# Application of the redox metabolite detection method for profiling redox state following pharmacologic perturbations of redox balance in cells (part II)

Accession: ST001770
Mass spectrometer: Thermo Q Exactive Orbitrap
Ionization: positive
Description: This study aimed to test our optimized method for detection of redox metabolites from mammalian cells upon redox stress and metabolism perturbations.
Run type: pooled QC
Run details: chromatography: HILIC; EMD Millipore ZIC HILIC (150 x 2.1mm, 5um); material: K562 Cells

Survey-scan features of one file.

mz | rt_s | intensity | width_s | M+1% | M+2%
101.107 | 353 | 4.0e4 | 20 | - | -
663.451 | 353 | 3.9e4 | 37 | - | -
215.157 | 353 | 3.9e4 | 11 | - | -
181.122 | 353 | 3.6e4 | 52 | - | -
256.263 | 353 | 3.6e4 | 9 | - | -
153.050 | 353 | 3.5e4 | 13 | - | -
340.283 | 353 | 3.5e4 | 9 | - | -
502.373 | 353 | 3.4e4 | 20 | - | -
644.037 | 353 | 3.3e4 | 9 | - | -
245.149 | 353 | 3.2e4 | 22 | - | -
223.063 | 353 | 3.1e4 | 9 | - | -
540.012 | 355 | 1.6e5 | 11 | - | -
261.120 | 355 | 1.6e5 | 22 | - | -
118.082 | 355 | 1.5e5 | 9 | - | -
258.991 | 355 | 1.5e5 | 13 | - | -
561.993 | 355 | 1.3e5 | 11 | - | -
176.139 | 355 | 1.2e5 | 15 | - | -
410.015 | 355 | 1.1e5 | 11 | - | -
432.085 | 355 | 8.7e4 | 9 | - | -
170.165 | 355 | 6.2e4 | 92 | - | -
278.202 | 355 | 4.5e4 | 31 | - | -
75.093 | 355 | 4.4e4 | 17 | - | -
478.388 | 355 | 4.1e4 | 15 | - | -
354.284 | 355 | 3.9e4 | 20 | - | -
400.305 | 355 | 3.9e4 | 13 | - | -
242.284 | 355 | 3.9e4 | 24 | - | -
237.169 | 355 | 3.5e4 | 15 | - | -
217.107 | 355 | 3.5e4 | 13 | - | -
198.185 | 355 | 3.0e4 | 20 | - | -
141.066 | 358 | 1.7e5 | 15 | - | -
259.092 | 358 | 1.6e5 | 9 | - | -
248.149 | 358 | 1.2e5 | 17 | - | -
140.068 | 358 | 1.0e5 | 9 | - | -
605.091 | 358 | 8.9e4 | 9 | - | -
171.076 | 358 | 7.1e4 | 11 | - | -
102.055 | 358 | 7.0e4 | 15 | - | -
454.080 | 358 | 7.0e4 | 9 | - | -
275.098 | 358 | 5.9e4 | 11 | - | -
448.063 | 358 | 5.6e4 | 9 | - | -
189.987 | 358 | 5.4e4 | 9 | - | -
316.187 | 358 | 4.8e4 | 15 | - | -
287.221 | 358 | 4.5e4 | 13 | - | -
207.174 | 358 | 4.1e4 | 44 | - | -
230.175 | 358 | 4.1e4 | 61 | - | -
153.127 | 358 | 4.0e4 | 76 | - | -
476.062 | 360 | 1.8e5 | 11 | - | -
385.101 | 360 | 1.7e5 | 15 | - | -
138.048 | 360 | 1.4e5 | 13 | - | -
243.052 | 360 | 1.4e5 | 15 | - | -
322.087 | 360 | 9.4e4 | 11 | - | -
209.068 | 360 | 9.1e4 | 26 | - | -
627.086 | 360 | 8.2e4 | 11 | - | -
169.133 | 360 | 6.9e4 | 260 | - | -
341.012 | 360 | 6.0e4 | 9 | - | -
451.302 | 360 | 5.6e4 | 52 | - | -
386.006 | 360 | 5.3e4 | 13 | - | -
253.179 | 360 | 5.0e4 | 112 | - | -
182.165 | 360 | 4.8e4 | 61 | - | -
177.148 | 360 | 4.6e4 | 120 | - | -
536.126 | 360 | 4.5e4 | 9 | - | -
344.069 | 360 | 4.5e4 | 9 | - | -
250.188 | 360 | 4.3e4 | 57 | - | -
144.081 | 360 | 4.3e4 | 11 | - | -
209.023 | 360 | 3.7e4 | 9 | - | -
229.199 | 360 | 3.4e4 | 13 | - | -
126.091 | 360 | 3.2e4 | 13 | - | -
206.066 | 360 | 3.1e4 | 9 | - | -
216.134 | 362 | 1.3e5 | 17 | - | -
199.107 | 362 | 1.1e5 | 17 | - | -
212.105 | 362 | 6.5e4 | 28 | - | -
323.051 | 362 | 5.1e4 | 11 | - | -
400.085 | 362 | 5.0e4 | 9 | - | -
252.048 | 362 | 4.5e4 | 9 | - | -
285.180 | 362 | 4.4e4 | 74 | - | -
186.160 | 362 | 3.5e4 | 9 | - | -
161.107 | 362 | 2.7e4 | 15 | - | -
249.060 | 364 | 1.7e5 | 15 | - | -
194.022 | 364 | 1.2e5 | 11 | - | -
146.060 | 364 | 7.7e4 | 17 | - | -
233.038 | 364 | 5.3e4 | 20 | - | -
240.180 | 364 | 4.9e4 | 42 | - | -
445.164 | 364 | 4.2e4 | 11 | - | -
214.191 | 364 | 3.5e4 | 9 | - | -
91.054 | 364 | 3.3e4 | 22 | - | -
332.185 | 364 | 3.2e4 | 9 | - | -
653.103 | 366 | 8.8e4 | 22 | - | -
159.091 | 366 | 6.7e4 | 15 | - | -
279.977 | 366 | 4.7e4 | 9 | - | -
465.376 | 366 | 4.6e4 | 37 | - | -
178.130 | 366 | 4.5e4 | 15 | - | -
126.055 | 366 | 4.0e4 | 72 | - | -
234.014 | 366 | 3.9e4 | 13 | - | -
197.153 | 369 | 4.1e4 | 53 | - | -
262.143 | 369 | 3.4e4 | 15 | - | -
188.175 | 369 | 3.3e4 | 15 | - | -
112.087 | 369 | 2.8e4 | 11 | - | -
212.084 | 371 | 5.4e4 | 15 | - | -
160.108 | 371 | 4.2e4 | 9 | - | -
429.278 | 371 | 3.6e4 | 44 | - | -
502.373 | 371 | 3.3e4 | 9 | - | -
239.128 | 371 | 3.0e4 | 11 | - | -
124.040 | 371 | 3.0e4 | 9 | - | -
621.438 | 371 | 2.7e4 | 11 | - | -
189.087 | 373 | 1.5e5 | 15 | - | -
163.075 | 373 | 8.3e4 | 262 | - | -
101.107 | 373 | 4.7e4 | 18 | - | -
365.206 | 373 | 4.6e4 | 26 | - | -
142.086 | 373 | 4.4e4 | 18 | - | -
213.159 | 373 | 3.5e4 | 13 | - | -
73.065 | 373 | 3.5e4 | 18 | - | -
215.157 | 373 | 3.4e4 | 13 | - | -
127.075 | 373 | 2.7e4 | 9 | - | -
119.085 | 375 | 1.0e5 | 44 | - | -
138.055 | 375 | 8.0e4 | 22 | - | -
476.394 | 375 | 5.4e4 | 42 | - | -
257.149 | 375 | 4.1e4 | 24 | - | -
144.065 | 375 | 4.0e4 | 53 | - | -
178.086 | 375 | 3.8e4 | 13 | - | -
186.149 | 375 | 3.7e4 | 26 | - | -
272.258 | 375 | 3.7e4 | 15 | - | -
297.242 | 375 | 3.4e4 | 42 | - | -
143.039 | 375 | 3.2e4 | 13 | - | -
172.060 | 375 | 2.8e4 | 9 | - | -
210.997 | 375 | 2.6e4 | 9 | - | -
123.091 | 377 | 1.3e5 | 118 | - | -
142.948 | 377 | 4.8e4 | 26 | - | -
132.065 | 377 | 3.9e4 | 31 | - | -
340.284 | 377 | 3.7e4 | 22 | - | -
244.117 | 377 | 3.7e4 | 18 | - | -
415.042 | 377 | 3.5e4 | 11 | - | -
274.056 | 377 | 3.5e4 | 9 | - | -
446.347 | 377 | 3.3e4 | 11 | - | -
107.070 | 377 | 3.0e4 | 13 | - | -
372.101 | 377 | 3.0e4 | 28 | - | -
280.104 | 377 | 2.8e4 | 9 | - | -
446.069 | 377 | 2.7e4 | 9 | - | -
156.102 | 377 | 2.6e4 | 13 | - | -
166.975 | 379 | 7.3e4 | 68 | - | -
228.122 | 379 | 4.9e4 | 55 | - | -
125.096 | 379 | 4.1e4 | 18 | - | -
178.035 | 379 | 3.5e4 | 20 | - | -
120.065 | 379 | 3.3e4 | 20 | - | -
125.038 | 379 | 2.7e4 | 11 | - | -
296.051 | 382 | 6.8e4 | 70 | - | -
212.105 | 382 | 6.5e4 | 18 | - | -
362.022 | 382 | 5.1e4 | 39 | - | -
153.091 | 382 | 4.0e4 | 15 | - | -
277.179 | 382 | 4.0e4 | 37 | - | -
181.122 | 382 | 3.8e4 | 18 | - | -
156.077 | 382 | 3.5e4 | 28 | - | -
376.059 | 382 | 3.4e4 | 13 | - | -
306.299 | 382 | 3.1e4 | 20 | - | -
206.066 | 382 | 3.0e4 | 11 | - | -
354.284 | 382 | 3.0e4 | 11 | - | -
158.117 | 382 | 3.0e4 | 18 | - | -
432.279 | 382 | 3.0e4 | 11 | - | -
458.347 | 382 | 2.8e4 | 20 | - | -
245.149 | 382 | 2.7e4 | 13 | - | -
148.060 | 384 | 1.3e5 | 15 | - | -
192.024 | 384 | 1.1e5 | 13 | - | -
121.039 | 384 | 8.0e4 | 231 | - | -
170.117 | 384 | 5.6e4 | 103 | - | -
488.300 | 384 | 5.1e4 | 42 | - | -
183.101 | 384 | 3.8e4 | 26 | - | -
101.107 | 384 | 3.7e4 | 18 | - | -
275.175 | 384 | 3.5e4 | 13 | - | -
332.279 | 384 | 3.4e4 | 28 | - | -
471.104 | 384 | 3.4e4 | 13 | - | -
416.372 | 384 | 3.3e4 | 24 | - | -
217.107 | 384 | 3.2e4 | 11 | - | -
113.060 | 384 | 2.8e4 | 22 | - | -
468.389 | 384 | 2.8e4 | 13 | - | -
360.310 | 384 | 2.7e4 | 9 | - | -
204.087 | 386 | 6.7e4 | 77 | - | -
153.050 | 386 | 4.0e4 | 53 | - | -
141.066 | 386 | 3.4e4 | 13 | - | -
136.112 | 386 | 3.2e4 | 9 | - | -
758.218 | 386 | 3.1e4 | 22 | - | -
100.024 | 386 | 3.0e4 | 15 | - | -
205.118 | 388 | 1.4e5 | 18 | - | -
124.041 | 388 | 3.4e4 | 20 | - | -
292.908 | 388 | 3.3e4 | 18 | - | -
159.076 | 388 | 2.9e4 | 13 | - | -
143.107 | 390 | 3.8e4 | 37 | - | -
191.110 | 390 | 2.9e4 | 15 | - | -
429.320 | 390 | 2.7e4 | 11 | - | -
228.097 | 393 | 1.4e5 | 13 | - | -
205.082 | 393 | 8.8e4 | 15 | - | -
274.910 | 393 | 7.6e4 | 42 | - | -
459.415 | 393 | 4.9e4 | 63 | - | -
570.456 | 393 | 3.9e4 | 50 | - | -
225.196 | 393 | 3.5e4 | 24 | - | -
126.091 | 393 | 3.3e4 | 13 | - | -
182.190 | 393 | 3.3e4 | 13 | - | -
330.263 | 393 | 2.8e4 | 18 | - | -
185.117 | 393 | 2.6e4 | 9 | - | -
270.217 | 395 | 7.8e4 | 118 | - | -
226.936 | 395 | 6.7e4 | 37 | - | -
663.452 | 395 | 4.6e4 | 37 | - | -
340.881 | 395 | 3.3e4 | 22 | - | -
